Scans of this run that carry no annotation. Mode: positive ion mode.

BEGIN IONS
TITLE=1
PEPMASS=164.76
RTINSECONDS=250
132.68 999
149.66 893
133.61 695
150.52 584
131.67 350
117.87 205
146.90 164
130.78 135
105.17 131
145.92 104
119.56 100
120.74 72
89.98 35
136.85 24
END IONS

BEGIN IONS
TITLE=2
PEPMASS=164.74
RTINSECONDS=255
149.65 999
132.70 984
133.64 778
150.62 636
119.70 310
131.68 258
104.92 216
151.68 113
130.52 95
162.95 53
117.76 46
148.73 46
120.89 28
102.36 25
END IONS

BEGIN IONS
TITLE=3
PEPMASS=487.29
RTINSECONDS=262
406.51 999
472.18 797
434.41 346
469.13 212
432.29 53
END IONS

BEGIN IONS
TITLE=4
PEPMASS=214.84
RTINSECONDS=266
157.72 999
126.65 758
140.76 538
200.42 445
182.55 324
197.09 319
168.55 309
185.66 286
84.63 190
199.34 147
167.87 139
110.84 136
195.69 124
134.56 122
END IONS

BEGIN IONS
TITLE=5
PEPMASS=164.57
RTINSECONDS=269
149.58 999
150.58 626
133.66 431
132.80 382
131.73 287
89.72 209
145.78 143
122.79 143
164.63 78
104.92 74
135.81 64
146.86 57
102.17 51
116.16 47
END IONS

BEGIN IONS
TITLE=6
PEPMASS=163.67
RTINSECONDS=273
149.60 999
118.85 865
130.61 649
144.98 547
133.75 450
131.73 417
106.92 412
138.62 349
134.61 322
148.49 284
147.83 257
119.72 132
117.22 61
104.58 59
END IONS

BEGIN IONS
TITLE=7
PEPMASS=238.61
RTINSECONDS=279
162.84 999
212.66 944
197.22 456
206.72 204
182.97 147
166.06 132
202.58 107
223.08 52
END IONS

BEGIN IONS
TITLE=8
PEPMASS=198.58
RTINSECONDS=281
166.75 999
198.21 879
165.67 874
167.72 637
152.90 548
151.98 356
81.00 301
183.32 296
180.99 260
120.15 189
162.50 171
70.78 134
157.46 113
171.13 70
END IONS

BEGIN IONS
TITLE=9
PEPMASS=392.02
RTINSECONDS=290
149.00 999
278.77 607
166.81 498
260.56 133
279.76 87
259.63 50
278.07 45
166.06 40
149.98 39
112.66 22
END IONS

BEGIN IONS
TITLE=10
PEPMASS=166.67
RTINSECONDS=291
134.77 999
148.69 973
119.86 694
152.52 635
105.00 500
150.74 229
74.89 133
138.95 97
133.99 92
151.41 80
109.52 39
149.86 32
END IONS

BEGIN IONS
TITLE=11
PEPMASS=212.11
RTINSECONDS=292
194.83 999
184.70 351
167.15 260
165.06 233
193.23 233
197.47 191
201.50 179
149.50 172
204.36 155
179.70 152
198.64 123
109.60 100
192.55 88
170.66 74
END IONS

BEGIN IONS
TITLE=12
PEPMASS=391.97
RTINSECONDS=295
148.98 999
278.77 730
166.76 490
260.42 162
149.94 72
279.57 51
111.01 39
259.54 27
112.55 26
278.15 21
END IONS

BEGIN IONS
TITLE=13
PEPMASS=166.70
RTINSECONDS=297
148.75 999
119.90 600
152.44 451
134.70 365
120.98 126
106.79 76
133.10 65
END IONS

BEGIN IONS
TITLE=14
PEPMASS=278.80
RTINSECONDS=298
204.66 999
148.39 956
149.21 506
264.44 338
261.23 285
166.36 269
232.44 269
250.68 226
203.73 225
216.77 184
205.74 146
112.60 99
246.04 63
237.59 47
END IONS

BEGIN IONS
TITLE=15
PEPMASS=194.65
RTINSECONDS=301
179.63 999
161.75 830
149.39 182
107.00 179
178.25 161
88.85 142
150.82 141
131.62 123
134.62 123
162.64 102
176.02 96
180.85 73
133.82 63
96.84 61
END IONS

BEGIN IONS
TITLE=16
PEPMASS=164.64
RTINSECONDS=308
149.74 999
133.82 708
132.79 687
131.65 382
150.60 170
117.15 94
74.74 80
107.86 78
117.82 47
125.31 46
146.27 43
126.92 34
164.61 31
135.70 30
END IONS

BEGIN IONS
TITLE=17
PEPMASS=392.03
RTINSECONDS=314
149.00 999
278.67 607
166.80 485
260.56 170
150.06 98
279.69 96
112.45 55
261.70 52
162.99 49
254.11 32
307.65 32
373.10 32
364.47 31
314.38 29
END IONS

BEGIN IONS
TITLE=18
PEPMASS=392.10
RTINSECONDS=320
148.93 999
278.67 501
166.70 463
260.22 231
149.93 124
279.83 92
167.76 80
112.60 52
251.42 27
162.51 21
164.15 21
END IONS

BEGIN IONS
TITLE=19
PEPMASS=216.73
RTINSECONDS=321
198.83 999
205.66 755
186.59 626
184.66 365
181.99 343
197.75 290
194.22 243
112.82 231
216.75 187
187.25 179
201.37 134
125.44 101
110.68 99
202.89 69
END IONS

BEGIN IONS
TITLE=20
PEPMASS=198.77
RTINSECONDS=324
166.61 999
180.78 571
184.60 387
182.84 281
170.92 227
121.97 197
165.51 130
152.97 124
180.00 102
138.06 87
123.83 81
163.08 71
150.72 69
164.39 46
END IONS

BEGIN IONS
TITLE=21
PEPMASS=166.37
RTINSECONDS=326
134.63 999
148.76 888
131.57 612
137.50 439
151.58 388
133.74 345
150.39 331
120.85 300
119.82 261
122.84 182
104.82 182
90.59 150
132.95 74
166.19 50
END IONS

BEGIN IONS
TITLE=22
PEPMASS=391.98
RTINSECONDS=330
149.00 999
278.76 975
166.75 714
260.54 169
149.92 80
279.83 77
167.82 46
112.54 34
390.31 25
277.58 24
334.23 21
END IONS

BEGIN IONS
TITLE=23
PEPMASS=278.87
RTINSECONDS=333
204.79 999
148.88 574
166.41 434
203.94 187
98.73 161
152.56 117
266.80 96
222.76 77
264.13 61
214.87 55
230.16 51
END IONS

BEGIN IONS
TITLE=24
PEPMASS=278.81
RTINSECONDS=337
204.71 999
252.57 512
166.71 489
148.87 451
268.52 324
225.86 247
249.89 211
200.91 185
144.85 145
278.48 117
264.44 117
203.90 104
83.00 85
149.58 75
END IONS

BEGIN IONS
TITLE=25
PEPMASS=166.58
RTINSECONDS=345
148.87 999
152.65 465
119.96 406
104.87 181
134.94 141
101.58 136
136.50 131
119.30 115
130.97 102
166.70 87
74.96 82
133.61 68
56.71 61
151.33 48
END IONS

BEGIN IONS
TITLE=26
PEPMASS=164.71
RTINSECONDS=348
149.55 999
133.66 599
132.68 533
131.66 475
150.47 324
104.98 215
103.75 210
120.92 154
107.64 115
89.96 43
153.28 35
END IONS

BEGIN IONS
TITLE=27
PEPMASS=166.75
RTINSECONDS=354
134.66 999
152.73 978
148.98 535
97.02 523
153.64 289
120.88 239
122.80 239
119.29 232
151.10 224
104.75 216
80.95 123
152.09 109
108.74 103
119.98 52
END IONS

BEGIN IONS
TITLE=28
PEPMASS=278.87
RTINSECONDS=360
204.47 999
166.74 352
148.97 348
259.28 66
269.09 49
END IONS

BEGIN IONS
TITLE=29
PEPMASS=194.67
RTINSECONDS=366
179.51 999
176.87 763
161.53 251
162.66 247
135.14 139
133.12 121
166.95 92
78.94 92
180.59 86
149.32 71
121.97 63
163.83 47
62.57 40
END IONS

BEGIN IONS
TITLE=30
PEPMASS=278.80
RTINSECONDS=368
204.83 999
149.07 880
205.70 321
261.14 284
166.68 244
246.66 230
265.50 221
263.49 191
249.72 154
242.85 152
250.60 151
163.04 142
264.25 135
191.55 109
END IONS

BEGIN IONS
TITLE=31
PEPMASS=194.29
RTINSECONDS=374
161.62 999
179.57 839
176.49 340
177.50 142
178.58 104
171.36 94
191.89 68
148.80 63
180.99 59
118.61 57
END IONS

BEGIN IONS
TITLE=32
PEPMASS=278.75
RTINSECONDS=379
148.98 999
204.66 541
249.51 316
164.96 191
215.55 159
170.80 137
205.61 98
208.43 91
264.59 87
231.52 77
150.85 76
232.82 56
200.75 53
166.96 34
END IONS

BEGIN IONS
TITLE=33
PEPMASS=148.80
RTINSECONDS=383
116.65 999
134.48 263
107.16 110
92.58 72
130.78 51
133.56 46
115.78 45
130.05 21
END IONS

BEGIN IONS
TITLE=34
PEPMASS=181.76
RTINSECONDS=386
167.48 999
148.71 516
162.78 404
164.71 287
181.77 244
149.82 193
164.00 129
135.84 120
122.68 85
146.59 84
104.92 63
138.56 58
121.09 48
165.95 31
END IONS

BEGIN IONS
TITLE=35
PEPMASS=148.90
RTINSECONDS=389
116.65 999
134.47 291
129.93 115
73.04 62
138.65 58
120.56 49
101.75 48
71.84 41
END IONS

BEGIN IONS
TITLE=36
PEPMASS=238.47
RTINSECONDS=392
162.64 999
181.07 599
182.68 289
223.51 267
220.80 130
220.16 120
END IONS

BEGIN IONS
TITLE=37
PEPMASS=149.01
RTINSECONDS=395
116.69 999
134.67 599
129.89 165
101.52 142
115.99 35
120.63 34
130.89 28
END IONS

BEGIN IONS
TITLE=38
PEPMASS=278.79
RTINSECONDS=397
204.61 999
149.05 763
203.28 270
259.80 226
215.23 222
166.66 196
263.45 119
158.01 117
260.90 109
229.81 88
222.51 82
250.59 50
149.83 39
END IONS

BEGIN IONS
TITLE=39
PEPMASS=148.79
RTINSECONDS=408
116.64 999
134.70 380
133.99 175
148.86 104
80.97 103
71.95 64
115.70 44
101.88 27
130.06 26
END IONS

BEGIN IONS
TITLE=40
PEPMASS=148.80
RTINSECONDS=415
116.60 999
134.45 217
104.87 194
101.39 156
70.75 124
133.49 101
130.43 79
114.95 27
END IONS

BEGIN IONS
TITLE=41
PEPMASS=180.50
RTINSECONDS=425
162.81 999
104.96 223
122.86 197
149.64 81
105.66 63
123.72 54
106.82 47
150.83 45
120.84 40
124.82 30
161.53 28
END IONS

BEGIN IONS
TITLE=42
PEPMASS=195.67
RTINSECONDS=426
163.65 999
162.64 271
181.62 247
180.42 224
88.71 158
178.91 106
148.37 101
152.99 87
192.79 86
128.58 51
195.52 43
161.85 30
178.01 30
END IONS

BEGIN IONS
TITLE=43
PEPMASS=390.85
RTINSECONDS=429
148.97 999
278.78 793
166.73 595
260.33 146
292.70 40
149.58 35
110.73 27
258.25 26
278.11 23
259.36 23
112.44 21
END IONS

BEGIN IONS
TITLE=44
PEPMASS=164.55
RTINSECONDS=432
149.50 999
133.67 722
150.52 248
131.63 212
132.73 189
117.56 183
106.25 122
104.78 84
119.80 71
146.73 52
91.37 41
102.92 37
125.38 29
118.21 26
END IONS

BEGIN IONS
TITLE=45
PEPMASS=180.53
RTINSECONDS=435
162.85 999
148.64 324
149.62 216
147.58 198
56.73 157
136.87 152
94.67 104
87.29 89
166.76 64
120.72 61
165.27 50
123.16 48
END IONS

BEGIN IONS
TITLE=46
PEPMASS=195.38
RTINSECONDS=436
162.79 999
180.42 957
132.90 566
177.03 407
163.69 393
88.83 345
181.64 277
179.61 251
195.10 188
161.57 172
182.67 28
END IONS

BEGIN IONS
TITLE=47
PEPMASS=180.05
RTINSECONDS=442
162.63 999
148.77 128
164.61 128
135.40 78
149.77 46
147.72 35
END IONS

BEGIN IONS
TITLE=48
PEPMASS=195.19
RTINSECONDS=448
180.39 999
162.52 602
176.76 365
157.79 341
168.10 319
148.56 211
169.00 142
132.47 113
122.87 110
159.73 62
150.84 60
135.16 57
END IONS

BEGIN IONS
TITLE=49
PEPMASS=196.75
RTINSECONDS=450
163.77 999
178.93 404
181.57 353
164.75 100
149.51 82
180.15 65
163.14 53
112.80 39
196.95 32
177.26 31
160.91 28
183.36 27
194.55 26
44.46 25
END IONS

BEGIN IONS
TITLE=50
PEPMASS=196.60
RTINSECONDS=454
163.71 999
181.38 490
162.95 96
178.76 83
164.74 65
185.66 43
179.99 32
122.98 23
END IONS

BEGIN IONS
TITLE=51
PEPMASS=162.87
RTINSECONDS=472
148.61 999
106.74 366
129.03 320
130.43 231
126.78 210
104.66 171
88.69 139
105.87 126
131.73 99
129.71 70
118.21 62
145.06 60
116.82 54
120.78 54
END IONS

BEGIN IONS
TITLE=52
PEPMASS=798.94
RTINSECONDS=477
549.96 999
762.26 497
685.46 431
598.73 180
557.00 173
798.72 50
END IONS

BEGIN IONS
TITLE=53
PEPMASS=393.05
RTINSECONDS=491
149.00 999
279.76 461
150.03 444
278.75 204
166.81 190
261.38 163
162.73 84
167.82 80
360.87 46
280.78 32
150.94 28
347.96 28
376.06 22
243.19 21
END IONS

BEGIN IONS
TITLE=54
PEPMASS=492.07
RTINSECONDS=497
378.76 999
266.61 513
351.33 494
464.37 436
409.63 337
397.69 322
420.41 210
352.18 206
385.72 184
285.84 176
379.64 166
284.47 123
349.86 121
473.33 109
END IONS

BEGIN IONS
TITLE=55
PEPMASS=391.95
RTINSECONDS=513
149.02 999
166.73 507
278.68 503
260.39 160
277.99 49
112.59 34
148.35 30
279.82 23
149.95 21
END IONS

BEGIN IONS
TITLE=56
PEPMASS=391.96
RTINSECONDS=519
148.99 999
278.74 692
166.74 474
260.54 151
279.78 51
163.10 35
150.32 27
165.91 22
258.35 21
180.71 21
END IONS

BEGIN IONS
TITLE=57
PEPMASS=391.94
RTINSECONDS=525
148.99 999
278.71 878
166.80 609
260.66 150
259.80 79
112.67 55
279.71 48
149.89 42
162.80 21
END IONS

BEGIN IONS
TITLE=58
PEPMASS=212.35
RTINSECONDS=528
194.72 999
180.83 526
148.72 473
137.84 334
106.87 279
84.92 147
177.24 130
212.13 107
149.86 102
184.42 63
168.52 45
END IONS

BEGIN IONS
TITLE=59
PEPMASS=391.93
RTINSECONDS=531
149.00 999
278.76 531
166.76 359
260.35 117
149.98 32
166.08 29
279.89 28
163.32 23
180.81 21
END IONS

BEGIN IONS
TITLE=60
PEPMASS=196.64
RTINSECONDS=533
163.68 999
181.25 545
162.70 151
136.91 96
164.86 61
46.41 47
169.47 45
182.10 42
196.80 30
109.10 26
122.94 24
END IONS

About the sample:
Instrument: LCQ Advantage
Preparation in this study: Culture extracts fractionated into seven fractions (A-G), each run in triplicate; LC-MS/MS on an LCQ Advantage ion trap.
Treatment: untreated
Run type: medium control
Project: Biofilm inhibitor taurolithocholic acid alters colony morphology, specialized metabolism, and virulence of Pseudomonas aeruginosa
Repository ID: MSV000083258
